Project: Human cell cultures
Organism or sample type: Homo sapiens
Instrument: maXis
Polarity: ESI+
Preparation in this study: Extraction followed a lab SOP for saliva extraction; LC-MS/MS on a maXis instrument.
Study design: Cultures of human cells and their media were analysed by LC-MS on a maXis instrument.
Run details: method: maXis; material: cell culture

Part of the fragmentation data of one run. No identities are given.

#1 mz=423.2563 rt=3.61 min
-----
x=363.219 y=100
x=364.219 y=38
x=327.197 y=15
x=385.191 y=13
x=121.068 y=10
x=345.203 y=8
x=223.151 y=7
x=250.157 y=7
x=197.134 y=7
x=208.116 y=6
x=135.085 y=6
x=181.092 y=6
x=267.178 y=5
x=227.140 y=5
x=269.210 y=5
x=203.100 y=5
x=159.080 y=4
x=419.979 y=4
x=163.108 y=4
x=242.139 y=4
x=243.173 y=4
x=366.962 y=4
x=385.222 y=4
x=235.107 y=4
x=363.764 y=4
x=239.134 y=4
x=215.042 y=4
x=265.103 y=4
-----

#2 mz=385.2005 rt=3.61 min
-----
x=211.140 y=100
x=210.115 y=89
x=253.004 y=82
x=174.153 y=70
x=366.210 y=64
x=363.823 y=51
x=330.918 y=27
-----

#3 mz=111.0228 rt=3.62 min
-----
x=99.514 y=100
x=108.520 y=43
x=98.514 y=19
x=96.487 y=18
x=100.015 y=16
x=100.511 y=15
x=100.199 y=13
x=102.074 y=10
x=108.591 y=3
-----

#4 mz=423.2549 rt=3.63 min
-----
x=363.220 y=100
x=364.219 y=38
x=385.179 y=11
x=269.188 y=9
x=251.136 y=9
x=181.082 y=7
x=299.135 y=7
x=380.832 y=6
x=326.032 y=6
x=199.112 y=6
x=228.954 y=6
x=138.057 y=6
x=161.135 y=5
x=402.748 y=5
x=309.186 y=5
x=403.810 y=5
x=147.080 y=4
x=207.121 y=4
x=215.130 y=4
x=327.191 y=4
x=385.221 y=4
x=403.215 y=4
x=184.131 y=4
x=346.201 y=4
x=213.020 y=4
x=268.192 y=4
x=285.189 y=4
x=270.193 y=2
-----

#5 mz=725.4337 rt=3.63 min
-----
x=363.216 y=100
x=269.190 y=32
x=327.194 y=24
x=362.929 y=23
x=364.209 y=20
x=416.810 y=19
x=461.688 y=19
x=105.072 y=18
x=285.203 y=18
x=334.828 y=17
x=249.150 y=16
x=338.195 y=16
x=365.223 y=16
x=397.179 y=16
x=478.915 y=15
x=404.237 y=15
x=416.761 y=15
x=623.009 y=15
x=167.085 y=14
x=239.136 y=14
x=167.040 y=13
x=498.886 y=13
x=245.146 y=12
x=725.424 y=12
x=309.226 y=8
x=369.042 y=4
x=614.649 y=4
-----

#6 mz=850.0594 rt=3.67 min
-----
x=808.006 y=100
x=850.049 y=51
x=809.006 y=16
x=527.588 y=12
x=812.235 y=11
x=848.234 y=11
x=669.758 y=10
x=771.823 y=10
x=742.937 y=10
x=785.121 y=10
x=153.002 y=9
x=848.432 y=9
x=142.937 y=8
x=592.284 y=8
x=563.968 y=8
x=581.962 y=8
x=676.029 y=8
x=808.958 y=8
x=185.093 y=8
x=617.330 y=7
x=621.898 y=7
x=543.981 y=7
x=636.958 y=7
x=359.946 y=7
x=319.921 y=7
x=431.948 y=7
x=847.086 y=7
x=187.145 y=7
-----

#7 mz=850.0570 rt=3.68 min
-----
x=807.997 y=100
x=675.998 y=23
x=809.021 y=18
x=319.932 y=14
x=563.978 y=10
x=359.952 y=10
x=440.009 y=10
x=765.414 y=10
x=766.610 y=10
x=358.216 y=10
x=175.988 y=9
x=262.900 y=9
x=776.415 y=9
x=461.001 y=9
x=270.140 y=8
x=504.263 y=8
x=425.184 y=8
x=381.178 y=8
x=286.142 y=8
x=490.246 y=7
x=746.738 y=7
x=277.168 y=7
x=235.972 y=7
x=752.863 y=7
x=417.229 y=7
x=634.087 y=7
x=219.112 y=7
x=635.619 y=7
-----

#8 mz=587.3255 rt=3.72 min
-----
x=99.042 y=100
x=242.138 y=82
x=468.880 y=81
x=558.014 y=81
x=235.007 y=73
x=121.083 y=71
x=567.904 y=71
x=416.909 y=70
x=312.994 y=60
x=484.979 y=57
x=326.167 y=52
x=458.346 y=48
x=216.120 y=43
x=399.209 y=43
x=445.823 y=36
x=424.870 y=33
x=285.181 y=31
x=356.063 y=28
x=373.429 y=20
x=268.134 y=19
x=579.700 y=16
x=427.818 y=13
-----

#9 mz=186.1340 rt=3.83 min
-----
x=163.116 y=100
x=161.972 y=57
x=114.957 y=46
x=186.136 y=42
x=171.106 y=27
x=148.964 y=27
x=163.939 y=26
x=164.123 y=24
x=117.959 y=23
x=181.134 y=22
x=99.063 y=22
x=123.119 y=21
x=128.103 y=21
x=143.958 y=19
x=167.143 y=19
x=145.107 y=19
x=116.947 y=18
x=161.103 y=16
x=181.974 y=16
x=179.982 y=15
-----

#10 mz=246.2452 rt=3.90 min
-----
x=246.242 y=100
x=231.018 y=13
x=236.027 y=12
x=148.024 y=12
x=233.042 y=12
x=184.043 y=11
x=232.017 y=11
x=228.229 y=11
x=75.031 y=9
x=112.075 y=9
x=149.054 y=9
x=211.094 y=9
x=215.083 y=9
x=121.066 y=8
x=241.071 y=8
x=197.016 y=8
x=187.933 y=8
x=183.138 y=7
-----

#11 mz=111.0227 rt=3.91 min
-----
x=97.011 y=100
x=106.017 y=64
x=100.016 y=53
x=100.883 y=14
x=98.862 y=10
-----

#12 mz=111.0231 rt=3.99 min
-----
x=111.024 y=100
x=97.007 y=86
x=91.007 y=73
x=100.011 y=71
x=88.022 y=55
-----

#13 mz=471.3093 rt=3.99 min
-----
x=248.790 y=100
x=427.012 y=70
x=102.097 y=64
x=310.819 y=60
x=386.733 y=58
x=257.858 y=51
x=232.819 y=50
x=467.913 y=50
x=271.041 y=38
x=316.313 y=15
-----

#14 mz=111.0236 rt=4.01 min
-----
x=89.002 y=100
x=100.016 y=59
x=98.962 y=46
-----

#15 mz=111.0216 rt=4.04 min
-----
x=100.016 y=100
x=88.027 y=96
x=111.025 y=86
x=88.006 y=76
x=98.962 y=52
x=108.879 y=15
-----

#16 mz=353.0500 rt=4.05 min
-----
x=353.047 y=100
x=222.863 y=38
x=272.073 y=30
x=261.030 y=29
x=226.980 y=28
x=267.192 y=27
x=271.073 y=27
x=331.879 y=25
x=311.006 y=25
x=101.060 y=24
x=143.095 y=23
x=229.927 y=23
x=272.841 y=22
x=332.886 y=20
x=215.891 y=19
x=221.134 y=17
x=267.905 y=16
x=242.072 y=16
x=238.901 y=14
x=308.998 y=11
x=233.128 y=6
x=253.089 y=6
-----

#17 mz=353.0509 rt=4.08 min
-----
x=353.050 y=100
x=250.865 y=25
x=271.075 y=21
x=121.066 y=19
x=202.106 y=18
x=336.231 y=15
x=351.018 y=13
x=223.914 y=12
x=236.906 y=12
x=304.180 y=11
x=215.088 y=8
x=336.875 y=8
-----

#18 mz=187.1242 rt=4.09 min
-----
x=187.121 y=100
x=181.974 y=37
x=181.949 y=29
x=163.117 y=24
x=163.966 y=16
x=135.972 y=15
x=140.950 y=15
x=99.062 y=14
x=134.966 y=14
x=147.962 y=13
x=145.967 y=13
x=173.972 y=12
x=142.122 y=12
x=161.968 y=12
x=114.955 y=11
x=153.090 y=11
x=116.953 y=10
x=143.006 y=9
x=104.949 y=8
x=163.932 y=7
x=164.966 y=6
-----

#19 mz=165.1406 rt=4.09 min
-----
x=138.125 y=100
x=148.086 y=40
x=135.971 y=32
x=96.081 y=32
x=148.116 y=32
x=128.957 y=30
x=111.113 y=29
x=149.023 y=24
x=145.952 y=19
x=139.126 y=4
-----

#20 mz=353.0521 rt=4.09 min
-----
x=271.075 y=100
x=128.069 y=68
x=334.290 y=64
x=223.086 y=63
x=118.992 y=61
x=123.043 y=60
x=331.101 y=57
x=351.174 y=54
x=287.058 y=51
x=348.836 y=46
x=350.872 y=45
x=174.059 y=44
x=243.077 y=41
x=347.952 y=31
x=340.398 y=22
x=289.794 y=13
-----

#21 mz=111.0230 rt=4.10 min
-----
x=106.993 y=100
x=100.013 y=89
-----

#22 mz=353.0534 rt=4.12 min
-----
x=353.053 y=100
x=317.224 y=26
x=272.052 y=25
x=275.891 y=24
x=177.129 y=23
x=337.207 y=20
x=322.874 y=20
x=168.996 y=18
x=271.078 y=17
x=222.122 y=16
x=167.120 y=12
x=295.041 y=12
x=348.018 y=12
x=330.810 y=8
x=99.046 y=7
-----

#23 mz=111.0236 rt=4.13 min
-----
x=89.005 y=100
x=99.000 y=83
x=97.012 y=71
x=97.030 y=66
x=87.893 y=12
-----

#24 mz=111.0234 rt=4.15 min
-----
x=109.018 y=100
x=96.012 y=90
x=88.006 y=86
x=97.008 y=86
x=100.015 y=69
-----

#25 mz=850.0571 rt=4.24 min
-----
x=807.995 y=100
x=827.308 y=43
x=808.991 y=33
x=269.939 y=29
x=840.478 y=24
x=403.127 y=23
x=443.230 y=21
x=654.680 y=21
x=828.892 y=20
x=795.930 y=20
x=793.694 y=19
x=254.172 y=18
x=725.567 y=18
x=245.934 y=18
x=371.104 y=18
x=367.259 y=17
x=591.080 y=17
x=210.080 y=17
x=224.942 y=17
x=300.106 y=16
x=566.973 y=16
x=224.116 y=15
x=232.092 y=15
x=637.325 y=15
x=695.878 y=15
x=226.119 y=14
x=337.946 y=14
x=431.941 y=14
-----

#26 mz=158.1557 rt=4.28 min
-----
x=158.157 y=100
x=128.949 y=47
x=146.961 y=18
x=153.958 y=17
x=88.960 y=14
x=83.090 y=13
x=96.974 y=9
x=135.940 y=7
-----

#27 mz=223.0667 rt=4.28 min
-----
x=223.068 y=100
x=198.933 y=38
x=207.104 y=36
x=191.010 y=35
x=209.006 y=21
-----

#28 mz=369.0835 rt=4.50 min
-----
x=369.080 y=100
x=261.026 y=65
x=287.104 y=60
x=152.062 y=40
x=252.887 y=31
x=289.990 y=31
x=243.083 y=24
x=221.083 y=21
x=334.364 y=21
x=257.069 y=21
x=260.013 y=21
x=253.043 y=20
x=271.073 y=19
x=245.026 y=19
x=212.929 y=19
x=273.089 y=19
x=168.062 y=17
x=244.086 y=17
x=272.085 y=4
-----

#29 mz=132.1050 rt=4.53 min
-----
x=132.103 y=100
x=111.023 y=62
x=86.096 y=58
x=113.962 y=34
x=106.017 y=27
x=113.017 y=25
x=101.019 y=24
x=115.883 y=12
-----

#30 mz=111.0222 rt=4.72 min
-----
x=78.004 y=100
x=106.019 y=70
x=88.005 y=69
x=97.010 y=65
x=101.103 y=11
-----

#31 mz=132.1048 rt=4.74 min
-----
x=132.104 y=100
x=86.100 y=30
x=91.011 y=13
x=118.967 y=12
x=117.956 y=11
x=114.955 y=11
x=109.967 y=5
-----

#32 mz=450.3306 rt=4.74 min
-----
x=414.298 y=100
x=339.267 y=37
x=332.215 y=30
x=432.310 y=29
x=321.256 y=26
x=415.303 y=24
x=203.176 y=22
x=415.818 y=19
x=339.292 y=19
x=187.149 y=18
x=159.082 y=18
x=186.137 y=17
x=175.147 y=15
x=185.126 y=15
x=257.194 y=14
x=189.168 y=14
x=299.134 y=14
x=183.124 y=14
x=121.100 y=14
x=407.948 y=13
x=289.782 y=13
x=95.085 y=12
x=361.928 y=12
x=215.186 y=12
x=238.141 y=11
x=264.161 y=11
x=409.734 y=11
x=280.179 y=11
-----

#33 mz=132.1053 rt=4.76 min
-----
x=86.098 y=100
x=87.099 y=74
x=113.964 y=74
-----

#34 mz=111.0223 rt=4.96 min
-----
x=87.005 y=100
x=97.015 y=82
x=109.024 y=71
x=100.018 y=56
x=106.018 y=51
x=97.957 y=45
x=91.006 y=42
x=86.028 y=22
-----

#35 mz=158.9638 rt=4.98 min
-----
x=128.951 y=100
x=140.956 y=38
x=135.972 y=36
x=146.962 y=32
x=146.975 y=25
x=99.931 y=13
x=115.893 y=13
-----

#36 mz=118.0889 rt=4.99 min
-----
x=118.089 y=100
x=90.948 y=22
x=101.062 y=21
-----

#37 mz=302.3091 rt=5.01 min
-----
x=233.900 y=100
x=249.189 y=66
x=260.921 y=64
x=291.887 y=61
x=180.143 y=59
x=284.308 y=59
x=280.907 y=58
x=201.956 y=57
x=244.901 y=57
x=283.261 y=55
x=224.201 y=53
x=210.845 y=44
x=298.824 y=37
x=298.273 y=34
-----

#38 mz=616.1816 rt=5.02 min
-----
x=616.176 y=100
x=557.164 y=41
x=498.151 y=22
x=499.155 y=15
x=614.193 y=8
x=558.169 y=6
x=469.114 y=5
x=527.334 y=5
x=496.156 y=5
x=497.155 y=4
x=495.147 y=4
x=487.765 y=4
x=376.323 y=3
x=484.130 y=3
x=175.981 y=3
x=542.131 y=3
x=281.119 y=3
x=310.895 y=3
x=510.134 y=3
x=195.111 y=3
x=566.783 y=3
x=485.144 y=3
x=552.967 y=3
x=513.141 y=3
x=525.835 y=3
x=498.204 y=3
x=434.842 y=3
x=497.116 y=2
-----

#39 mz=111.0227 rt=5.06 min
-----
x=93.006 y=100
x=100.014 y=74
x=87.006 y=39
-----

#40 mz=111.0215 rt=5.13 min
-----
x=97.014 y=100
x=106.016 y=87
x=97.031 y=59
x=100.019 y=53
x=88.012 y=52
x=109.024 y=50
-----

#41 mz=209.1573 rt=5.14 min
-----
x=195.130 y=100
x=136.922 y=22
-----

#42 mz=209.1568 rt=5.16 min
-----
x=209.154 y=100
x=194.130 y=12
x=123.117 y=11
x=151.038 y=7
-----

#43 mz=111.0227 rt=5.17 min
-----
x=100.013 y=100
x=87.010 y=88
x=106.019 y=69
x=100.123 y=50
x=102.970 y=36
x=99.014 y=16
x=98.004 y=15
-----

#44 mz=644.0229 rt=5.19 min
-----
x=644.026 y=100
x=602.031 y=34
x=582.722 y=29
x=273.861 y=27
x=460.251 y=26
x=583.832 y=19
x=592.852 y=17
x=555.616 y=16
x=621.635 y=16
x=244.758 y=15
x=522.733 y=10
x=528.789 y=8
x=564.611 y=7
x=542.014 y=5
-----

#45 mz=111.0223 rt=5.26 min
-----
x=83.997 y=100
x=100.020 y=91
x=97.029 y=76
x=111.023 y=69
x=83.050 y=66
x=100.954 y=61
x=79.018 y=41
-----

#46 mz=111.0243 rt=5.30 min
-----
x=99.513 y=100
x=108.519 y=62
x=98.515 y=29
x=108.621 y=9
x=109.065 y=8
x=106.017 y=4
-----

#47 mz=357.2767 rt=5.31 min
-----
x=357.281 y=100
x=229.158 y=52
x=243.208 y=46
x=221.153 y=45
x=167.110 y=45
x=319.866 y=40
x=93.070 y=38
x=355.322 y=37
x=203.192 y=34
x=301.226 y=31
x=257.783 y=30
x=215.170 y=26
x=185.129 y=25
x=332.316 y=24
x=207.103 y=23
x=175.152 y=21
x=247.177 y=20
x=316.890 y=19
x=332.868 y=18
x=309.792 y=17
x=306.250 y=17
x=314.982 y=16
x=296.842 y=14
x=344.902 y=14
x=243.171 y=14
x=173.057 y=14
x=230.191 y=7
-----

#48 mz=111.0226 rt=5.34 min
-----
x=97.011 y=100
x=102.072 y=94
x=99.878 y=20
x=90.917 y=17
-----

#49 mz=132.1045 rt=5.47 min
-----
x=132.105 y=100
x=86.097 y=67
x=113.967 y=27
-----

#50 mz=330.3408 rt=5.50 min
-----
x=330.338 y=100
x=312.328 y=12
x=267.847 y=6
-----

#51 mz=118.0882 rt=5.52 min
-----
x=118.089 y=100
x=117.955 y=19
x=116.973 y=16
x=118.318 y=4
-----
